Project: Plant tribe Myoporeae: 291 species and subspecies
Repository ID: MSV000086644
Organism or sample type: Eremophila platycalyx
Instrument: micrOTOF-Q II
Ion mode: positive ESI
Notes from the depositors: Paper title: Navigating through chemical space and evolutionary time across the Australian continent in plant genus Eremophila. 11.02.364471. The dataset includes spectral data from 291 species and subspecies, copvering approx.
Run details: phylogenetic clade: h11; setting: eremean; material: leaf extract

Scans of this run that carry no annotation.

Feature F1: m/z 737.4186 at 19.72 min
    [634.439,40]
    [633.392,55]
    [405.230,48]
    [333.214,63]
    [332.190,138]
    [331.189,999]
    [317.212,155]
    [313.181,74]
    [304.231,65]
    [303.231,453]
    [301.215,49]
    [285.220,120]
    [245.114,76]
    [135.112,51]

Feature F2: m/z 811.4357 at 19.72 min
    [304.233,287]
    [303.230,999]
    [285.218,90]
    [275.228,54]
    [267.206,115]
    [133.098,42]
    [109.101,47]

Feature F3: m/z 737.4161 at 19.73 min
    [333.209,56]
    [332.193,169]
    [331.189,999]
    [317.208,149]
    [313.181,51]
    [303.231,350]
    [301.220,50]
    [285.224,75]
    [245.117,58]

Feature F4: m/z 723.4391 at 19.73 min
    [317.211,188]
    [316.193,45]
    [305.238,51]
    [304.237,172]
    [303.352,59]
    [303.230,999]
    [301.203,64]
    [286.225,42]
    [285.223,169]
    [267.209,55]
    [259.206,80]
    [257.220,48]
    [227.183,44]
    [179.141,52]
    [161.134,62]
    [137.097,51]
    [109.061,47]
    [81.065,43]

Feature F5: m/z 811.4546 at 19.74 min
    [811.458,46]
    [305.237,61]
    [304.233,293]
    [303.231,999]
    [285.224,201]
    [267.207,63]
    [161.130,54]
    [133.100,51]

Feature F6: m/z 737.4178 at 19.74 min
    [332.192,155]
    [331.189,999]
    [317.207,102]
    [303.231,225]
    [245.121,42]

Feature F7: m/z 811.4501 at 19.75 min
    [304.235,202]
    [303.231,999]
    [285.223,113]
    [267.211,63]

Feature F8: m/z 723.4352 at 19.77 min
    [318.218,74]
    [317.211,126]
    [304.228,255]
    [303.229,999]
    [301.216,68]
    [286.225,66]
    [285.217,187]
    [275.242,64]
    [267.206,126]
    [257.219,75]
    [227.172,59]
    [185.131,51]
    [179.152,56]
    [173.128,53]
    [147.118,73]
    [133.097,70]
    [95.083,52]
    [81.067,61]

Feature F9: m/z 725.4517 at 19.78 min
    [725.450,54]
    [321.245,70]
    [317.204,80]
    [304.236,277]
    [303.232,999]
    [301.218,59]
    [285.219,191]
    [268.210,55]
    [267.208,95]
    [257.231,48]
    [227.175,49]
    [211.151,44]
    [175.147,45]
    [135.114,49]
    [123.120,45]
    [109.063,43]

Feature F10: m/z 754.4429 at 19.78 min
    [737.414,138]
    [721.453,51]
    [407.237,50]
    [405.239,41]
    [333.205,58]
    [332.196,214]
    [331.189,999]
    [304.232,64]
    [303.227,203]
    [301.218,53]
    [285.221,46]

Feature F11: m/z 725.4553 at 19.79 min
    [725.463,69]
    [587.412,41]
    [423.239,43]
    [321.236,53]
    [319.226,59]
    [317.209,76]
    [304.232,205]
    [303.231,999]
    [285.217,148]
    [267.204,102]
    [227.177,67]
    [161.128,40]
    [133.097,65]

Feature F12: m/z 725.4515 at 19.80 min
    [423.233,43]
    [319.224,44]
    [304.232,205]
    [303.231,999]
    [301.222,46]
    [286.226,48]
    [285.225,212]
    [267.208,72]
    [121.102,51]

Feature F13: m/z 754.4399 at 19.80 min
    [739.435,48]
    [738.468,48]
    [738.410,70]
    [737.417,133]
    [615.408,43]
    [407.246,46]
    [333.192,44]
    [332.188,189]
    [331.187,999]
    [315.186,45]
    [304.232,56]
    [303.231,169]
    [301.222,52]
    [285.232,59]

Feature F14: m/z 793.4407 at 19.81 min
    [793.436,62]
    [475.228,49]
    [387.221,53]
    [369.202,72]
    [321.261,50]
    [304.235,133]
    [303.232,999]
    [285.216,201]
    [267.210,78]
    [261.038,54]
    [233.132,49]
    [227.180,55]
    [179.138,43]
    [175.155,42]
    [95.082,53]
    [83.083,50]

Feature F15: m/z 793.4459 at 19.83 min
    [673.431,46]
    [491.219,50]
    [387.246,58]
    [371.219,46]
    [321.239,77]
    [304.233,236]
    [303.230,999]
    [286.230,40]
    [285.221,76]
    [267.209,147]
    [131.093,43]
    [81.074,46]

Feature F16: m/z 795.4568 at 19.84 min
    [492.229,48]
    [491.216,52]
    [475.243,56]
    [389.221,44]
    [371.222,114]
    [327.958,43]
    [321.243,157]
    [304.234,370]
    [303.232,999]
    [286.229,62]
    [285.219,111]
    [267.205,102]
    [263.118,49]
    [257.241,43]
    [216.203,48]
    [161.135,44]
    [136.135,45]

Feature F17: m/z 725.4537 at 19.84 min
    [623.523,41]
    [321.226,48]
    [319.228,83]
    [304.231,256]
    [303.231,999]
    [302.210,45]
    [301.218,111]
    [286.229,56]
    [285.224,143]
    [267.210,110]
    [135.074,50]

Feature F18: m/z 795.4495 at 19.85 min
    [673.464,60]
    [475.236,58]
    [371.212,110]
    [322.239,46]
    [321.244,83]
    [304.236,233]
    [303.228,999]
    [285.218,198]
    [267.207,74]

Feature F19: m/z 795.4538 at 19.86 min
    [475.233,45]
    [372.220,49]
    [371.220,142]
    [321.241,181]
    [305.232,59]
    [304.231,311]
    [303.233,999]
    [286.222,61]
    [285.219,170]
    [267.210,92]
    [257.220,58]

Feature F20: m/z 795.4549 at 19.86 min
    [673.438,53]
    [475.232,59]
    [371.221,107]
    [321.239,241]
    [305.229,44]
    [304.232,220]
    [303.231,999]
    [286.231,40]
    [285.221,148]
    [267.209,90]
    [259.197,41]
    [161.129,55]

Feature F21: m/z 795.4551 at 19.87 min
    [475.230,42]
    [371.217,135]
    [322.242,42]
    [321.240,135]
    [304.234,270]
    [303.231,999]
    [285.221,131]
    [268.209,43]
    [267.207,61]

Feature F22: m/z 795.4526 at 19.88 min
    [475.239,56]
    [371.222,122]
    [353.211,59]
    [321.241,114]
    [304.235,304]
    [303.232,999]
    [286.222,40]
    [285.217,180]
    [267.207,80]
    [161.134,41]
    [81.071,43]

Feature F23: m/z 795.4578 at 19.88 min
    [673.436,48]
    [475.237,46]
    [372.215,55]
    [371.218,132]
    [321.238,175]
    [304.231,255]
    [303.231,999]
    [286.227,49]
    [285.222,136]
    [267.210,117]
    [161.133,46]

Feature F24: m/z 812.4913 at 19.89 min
    [796.449,51]
    [475.246,50]
    [371.235,56]
    [321.239,96]
    [305.250,63]
    [304.234,287]
    [303.230,999]
    [286.239,54]
    [285.216,153]
    [267.206,69]
    [257.225,43]

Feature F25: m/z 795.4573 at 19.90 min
    [673.443,61]
    [475.231,57]
    [371.221,133]
    [322.245,41]
    [321.239,131]
    [304.232,267]
    [303.231,999]
    [285.216,169]
    [267.210,69]
    [81.067,42]

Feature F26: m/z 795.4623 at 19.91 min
    [475.229,42]
    [371.218,150]
    [321.240,147]
    [304.232,223]
    [303.230,999]
    [286.223,43]
    [285.220,109]
    [267.211,54]
    [179.141,41]
    [81.074,41]

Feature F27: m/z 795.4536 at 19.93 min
    [493.245,66]
    [371.217,87]
    [321.245,95]
    [304.237,182]
    [303.231,999]
    [285.219,149]
    [268.209,44]
    [267.213,70]
    [257.224,42]

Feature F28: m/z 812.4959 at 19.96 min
    [796.469,41]
    [795.582,40]
    [795.472,54]
    [493.252,69]
    [304.236,198]
    [303.233,999]
    [285.223,101]

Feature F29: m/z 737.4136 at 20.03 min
    [633.385,59]
    [615.395,41]
    [405.228,51]
    [333.200,61]
    [332.187,309]
    [331.189,999]
    [313.175,44]
    [303.229,144]
    [302.215,49]
    [301.215,91]
    [285.218,74]
    [245.113,48]
    [161.132,41]

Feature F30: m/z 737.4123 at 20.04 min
    [719.384,43]
    [615.422,42]
    [333.203,88]
    [332.191,235]
    [331.189,999]
    [303.235,133]
    [301.222,98]
    [245.115,76]

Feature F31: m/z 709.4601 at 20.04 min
    [407.235,79]
    [305.275,51]
    [305.239,52]
    [304.236,210]
    [303.233,999]
    [286.231,92]
    [285.219,135]
    [268.207,80]
    [241.191,51]
    [227.178,56]
    [199.149,57]
    [179.156,62]
    [163.173,72]
    [161.131,60]
    [137.093,109]
    [135.119,95]
    [123.113,49]
    [95.085,78]

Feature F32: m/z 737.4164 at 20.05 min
    [737.420,203]
    [719.406,45]
    [616.414,56]
    [615.407,82]
    [405.238,43]
    [333.201,118]
    [332.194,365]
    [331.190,999]
    [303.232,162]
    [301.215,126]
    [285.226,47]
    [245.116,76]

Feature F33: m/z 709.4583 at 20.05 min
    [304.230,384]
    [303.231,999]
    [301.221,62]
    [286.224,107]
    [285.219,242]
    [267.209,106]
    [241.193,109]
    [187.147,134]
    [179.136,78]
    [175.148,81]
    [173.136,63]
    [159.126,61]
    [149.130,87]
    [145.099,73]
    [133.100,73]
    [121.103,92]
    [93.073,63]
    [81.067,69]

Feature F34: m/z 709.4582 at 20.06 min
    [407.241,91]
    [305.234,43]
    [304.225,163]
    [303.230,999]
    [286.219,42]
    [285.230,97]
    [267.210,143]
    [257.211,60]
    [189.158,56]
    [149.130,92]
    [137.095,46]
    [135.118,42]

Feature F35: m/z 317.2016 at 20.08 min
    [317.206,53]
    [299.199,206]
    [244.149,107]
    [243.139,147]
    [231.135,72]
    [230.126,212]
    [229.122,999]
    [226.137,67]
    [225.115,78]
    [216.108,90]
    [215.108,63]
    [211.849,56]
    [211.117,154]
    [197.122,52]
    [197.087,56]
    [187.074,72]
    [175.073,58]
    [113.958,56]

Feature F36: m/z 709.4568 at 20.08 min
    [407.252,43]
    [389.223,44]
    [304.232,313]
    [303.233,999]
    [286.246,60]
    [285.218,177]
    [267.213,118]
    [227.175,58]
    [201.164,47]
    [199.163,44]
    [187.147,52]
    [185.132,57]
    [175.150,53]
    [149.144,49]
    [136.118,48]
    [135.115,119]
    [123.115,42]
    [109.105,42]

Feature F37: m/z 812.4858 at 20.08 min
    [795.460,82]
    [494.238,51]
    [493.234,143]
    [304.233,256]
    [303.230,999]
    [285.222,127]
    [267.208,63]

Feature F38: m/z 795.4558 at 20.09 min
    [493.238,51]
    [304.234,243]
    [303.230,999]
    [285.218,153]
    [267.204,70]
    [161.133,40]

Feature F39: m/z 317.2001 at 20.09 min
    [299.205,174]
    [243.137,90]
    [242.148,65]
    [230.121,277]
    [229.123,999]
    [217.123,63]
    [216.130,43]
    [213.104,49]
    [211.107,77]
    [201.089,61]
    [187.066,43]
    [137.093,52]
    [125.089,52]
    [109.103,45]
    [107.087,45]
    [84.087,42]
    [83.088,47]
    [67.056,51]

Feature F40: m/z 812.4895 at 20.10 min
    [796.473,40]
    [795.456,64]
    [494.242,42]
    [493.240,98]
    [304.233,190]
    [303.232,999]
    [285.223,100]
    [267.209,40]

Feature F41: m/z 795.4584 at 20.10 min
    [493.241,40]
    [304.235,186]
    [303.231,999]
    [285.221,156]
    [267.209,67]

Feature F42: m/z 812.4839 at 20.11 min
    [796.469,50]
    [795.471,73]
    [493.243,104]
    [304.230,208]
    [303.230,999]
    [285.222,111]
    [267.211,51]

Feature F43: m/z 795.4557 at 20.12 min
    [493.235,62]
    [304.233,200]
    [303.230,999]
    [285.222,156]
    [267.213,59]

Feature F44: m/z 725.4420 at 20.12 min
    [319.224,92]
    [304.232,241]
    [303.229,999]
    [301.213,278]
    [286.222,126]
    [285.223,132]
    [283.199,87]
    [267.211,168]
    [257.222,76]
    [201.156,73]
    [199.142,59]
    [187.146,64]
    [183.121,57]
    [173.126,61]
    [161.132,60]
    [127.108,61]
    [109.107,63]
    [109.061,88]

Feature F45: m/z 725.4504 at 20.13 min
    [321.267,46]
    [304.230,180]
    [303.231,999]
    [301.216,242]
    [285.222,188]
    [283.204,91]
    [267.208,58]
    [265.191,56]
    [147.116,41]
    [123.115,43]
    [121.098,46]
    [109.060,43]

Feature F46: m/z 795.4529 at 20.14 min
    [493.250,68]
    [304.232,229]
    [303.230,999]
    [285.219,148]
    [267.212,73]
    [227.176,40]

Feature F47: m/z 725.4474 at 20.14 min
    [387.205,52]
    [319.230,45]
    [304.235,173]
    [303.231,999]
    [301.214,158]
    [285.217,154]
    [283.201,91]
    [267.212,116]
    [265.189,83]
    [161.131,56]
    [159.117,52]
    [133.099,58]
    [109.067,41]
    [81.068,52]

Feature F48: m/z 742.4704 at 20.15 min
    [423.300,79]
    [407.229,82]
    [342.118,65]
    [321.240,60]
    [320.235,61]
    [319.223,158]
    [304.236,406]
    [303.232,999]
    [301.215,220]
    [286.239,75]
    [285.215,116]
    [284.229,97]
    [283.206,109]
    [275.277,59]
    [265.192,68]
    [259.209,62]
    [161.121,80]
    [123.129,66]

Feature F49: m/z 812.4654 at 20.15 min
    [795.452,42]
    [493.242,92]
    [304.233,264]
    [303.231,999]
    [285.220,106]
    [267.212,62]

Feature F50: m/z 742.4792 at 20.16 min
    [725.430,54]
    [407.238,111]
    [319.310,53]
    [319.224,133]
    [304.230,214]
    [303.232,999]
    [302.230,59]
    [301.207,225]
    [285.229,87]
    [283.209,64]
    [280.170,62]
    [267.204,101]
    [265.190,74]
    [241.173,71]
    [177.111,55]
    [174.143,56]
    [125.110,55]
    [95.084,50]

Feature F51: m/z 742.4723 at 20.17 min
    [725.454,68]
    [405.216,86]
    [319.225,234]
    [317.206,90]
    [304.236,241]
    [303.231,999]
    [302.223,90]
    [301.212,228]
    [286.221,54]
    [285.215,156]
    [267.203,88]
    [265.209,67]
    [263.108,56]
    [243.174,58]
    [213.190,60]
    [179.143,68]
    [125.077,63]
    [109.077,73]

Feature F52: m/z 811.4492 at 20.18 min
    [795.458,70]
    [509.257,42]
    [493.249,59]
    [304.234,178]
    [303.229,999]
    [285.219,170]
    [267.202,57]

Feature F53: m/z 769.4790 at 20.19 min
    [710.448,57]
    [449.248,113]
    [364.275,51]
    [304.356,65]
    [304.263,213]
    [304.233,261]
    [303.232,999]
    [301.206,98]
    [299.191,65]
    [285.215,144]
    [283.195,56]
    [267.197,69]
    [229.172,62]
    [179.140,62]
    [121.097,54]

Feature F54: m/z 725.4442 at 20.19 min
    [623.454,70]
    [605.440,63]
    [319.229,84]
    [304.235,213]
    [303.231,999]
    [302.211,61]
    [301.216,187]
    [285.212,198]
    [283.202,104]
    [275.236,83]
    [267.211,91]
    [257.222,50]
    [255.203,49]
    [227.183,50]
    [225.170,55]
    [163.108,53]
    [137.091,49]
    [133.099,88]

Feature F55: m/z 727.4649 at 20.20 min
    [624.482,94]
    [623.462,229]
    [605.487,89]
    [587.457,87]
    [541.459,66]
    [319.220,75]
    [305.237,112]
    [304.234,400]
    [303.227,999]
    [302.314,81]
    [302.209,94]
    [301.206,233]
    [286.236,77]
    [285.221,233]
    [283.200,109]
    [267.204,187]
    [255.227,75]
    [234.228,72]

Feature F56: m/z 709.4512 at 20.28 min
    [304.236,190]
    [303.230,999]
    [287.216,63]
    [286.218,128]
    [285.216,265]
    [268.215,75]
    [267.204,48]
    [227.197,49]
    [205.153,41]
    [173.129,59]
    [161.140,45]
    [133.102,45]
    [125.095,40]
    [123.116,48]
    [123.079,70]
    [109.062,43]
    [96.089,45]
    [95.083,60]

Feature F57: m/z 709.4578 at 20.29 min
    [709.468,51]
    [304.236,221]
    [303.228,999]
    [285.221,169]
    [267.212,82]
    [241.190,53]
    [161.130,56]
    [135.117,73]

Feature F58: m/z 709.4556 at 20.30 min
    [407.240,46]
    [389.228,45]
    [304.232,339]
    [303.231,999]
    [285.220,253]
    [267.204,51]
    [257.221,42]
    [227.179,79]
    [161.131,47]
    [137.092,69]
    [133.099,42]
    [107.084,61]
    [95.084,44]

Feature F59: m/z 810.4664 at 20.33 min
    [794.456,59]
    [793.477,59]
    [718.297,64]
    [507.322,48]
    [493.239,46]
    [491.280,59]
    [491.221,101]
    [369.207,46]
    [349.215,50]
    [304.337,62]
    [304.232,326]
    [303.229,999]
    [299.222,51]
    [286.213,66]
    [285.219,158]
    [229.170,65]
    [227.176,46]
    [83.078,57]

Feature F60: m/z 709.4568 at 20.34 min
    [407.245,46]
    [389.234,50]
    [304.231,265]
    [303.229,999]
    [286.220,75]
    [285.222,181]
    [267.211,107]
    [227.174,60]
    [161.129,43]
    [109.103,44]
    [95.084,53]
    [81.069,63]

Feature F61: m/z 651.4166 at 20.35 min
    [651.417,365]
    [633.405,93]
    [615.382,80]
    [333.199,107]
    [332.194,240]
    [331.190,999]
    [322.259,57]
    [321.240,287]
    [319.217,133]
    [313.176,71]
    [303.233,170]
    [301.205,86]
    [285.221,80]
    [245.118,135]
    [233.115,60]
    [228.168,59]
    [161.126,57]
    [81.072,71]

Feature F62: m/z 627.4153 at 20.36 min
    [625.261,87]
    [321.246,126]
    [304.234,271]
    [303.229,999]
    [289.180,233]
    [286.213,108]
    [285.219,323]
    [271.170,211]
    [267.217,153]
    [221.116,308]
    [203.179,232]
    [179.140,97]
    [175.150,96]
    [165.057,119]
    [161.133,159]
    [137.096,102]
    [133.106,98]
    [119.085,94]

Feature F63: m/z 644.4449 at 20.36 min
    [609.419,67]
    [321.249,75]
    [307.188,114]
    [304.233,222]
    [303.230,999]
    [289.180,132]
    [285.223,278]
    [275.231,68]
    [271.166,121]
    [267.207,102]
    [227.184,65]
    [222.124,65]
    [221.115,120]
    [203.181,111]
    [165.057,105]
    [147.126,69]
    [133.099,122]
    [105.018,87]

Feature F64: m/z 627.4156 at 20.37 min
    [321.241,114]
    [307.189,111]
    [304.232,217]
    [303.230,999]
    [289.178,241]
    [286.223,91]
    [285.220,362]
    [275.240,74]
    [271.168,195]
    [267.209,174]
    [257.225,86]
    [221.116,308]
    [203.178,241]
    [165.054,108]
    [161.131,84]
    [121.101,74]
    [119.084,99]
    [81.071,80]

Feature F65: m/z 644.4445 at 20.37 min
    [321.243,77]
    [308.195,71]
    [307.188,150]
    [305.253,84]
    [304.237,133]
    [303.230,999]
    [289.180,101]
    [285.226,153]
    [271.162,103]
    [268.272,61]
    [267.214,279]
    [221.115,201]
    [203.180,68]
    [173.127,79]
    [137.102,73]
    [119.083,103]
    [105.018,93]
    [81.068,85]

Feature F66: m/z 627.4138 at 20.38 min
    [321.239,178]
    [307.181,65]
    [304.233,157]
    [303.228,999]
    [289.178,198]
    [285.222,252]
    [275.234,82]
    [271.171,112]
    [267.210,75]
    [221.115,193]
    [203.178,161]
    [165.053,149]
    [161.129,92]
    [135.116,58]
    [133.100,81]
    [119.087,90]
    [95.085,75]
    [81.069,82]

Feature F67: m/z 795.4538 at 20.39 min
    [371.223,120]
    [321.235,48]
    [304.235,205]
    [303.230,999]
    [286.224,57]
    [285.224,144]
    [267.212,67]
    [135.113,43]

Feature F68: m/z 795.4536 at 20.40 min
    [475.228,51]
    [371.219,114]
    [304.232,281]
    [303.230,999]
    [285.221,158]
    [267.208,81]

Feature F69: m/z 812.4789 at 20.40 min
    [795.456,51]
    [673.457,43]
    [494.262,64]
    [493.241,99]
    [475.225,69]
    [371.222,85]
    [321.236,82]
    [304.236,298]
    [303.231,999]
    [286.224,51]
    [285.218,131]

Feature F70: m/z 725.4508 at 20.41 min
    [319.223,64]
    [304.233,110]
    [303.230,999]
    [302.220,89]
    [301.215,261]
    [286.218,55]
    [285.219,207]
    [283.206,102]
    [267.212,130]
    [265.198,57]
    [241.193,64]
    [179.159,57]
    [173.130,79]
    [161.136,61]
    [145.094,57]
    [107.085,54]
    [101.070,67]
    [81.068,62]

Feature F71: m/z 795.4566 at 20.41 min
    [493.240,60]
    [475.229,45]
    [372.224,54]
    [371.221,154]
    [321.237,56]
    [304.232,203]
    [303.229,999]
    [285.221,189]
    [267.209,85]

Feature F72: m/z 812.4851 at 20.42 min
    [494.251,66]
    [493.234,156]
    [475.228,70]
    [371.214,101]
    [321.234,71]
    [304.236,246]
    [303.230,999]
    [286.214,49]
    [285.224,98]
    [267.205,63]

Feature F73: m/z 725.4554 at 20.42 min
    [319.226,58]
    [305.239,41]
    [304.236,203]
    [303.230,999]
    [302.221,78]
    [301.216,215]
    [286.218,50]
    [285.218,173]
    [283.204,92]
    [267.215,73]
    [95.085,72]

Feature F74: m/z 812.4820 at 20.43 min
    [796.473,42]
    [795.463,42]
    [494.236,42]
    [493.235,119]
    [475.232,95]
    [389.234,50]
    [371.223,153]
    [321.238,46]
    [304.230,222]
    [303.230,999]
    [285.223,116]
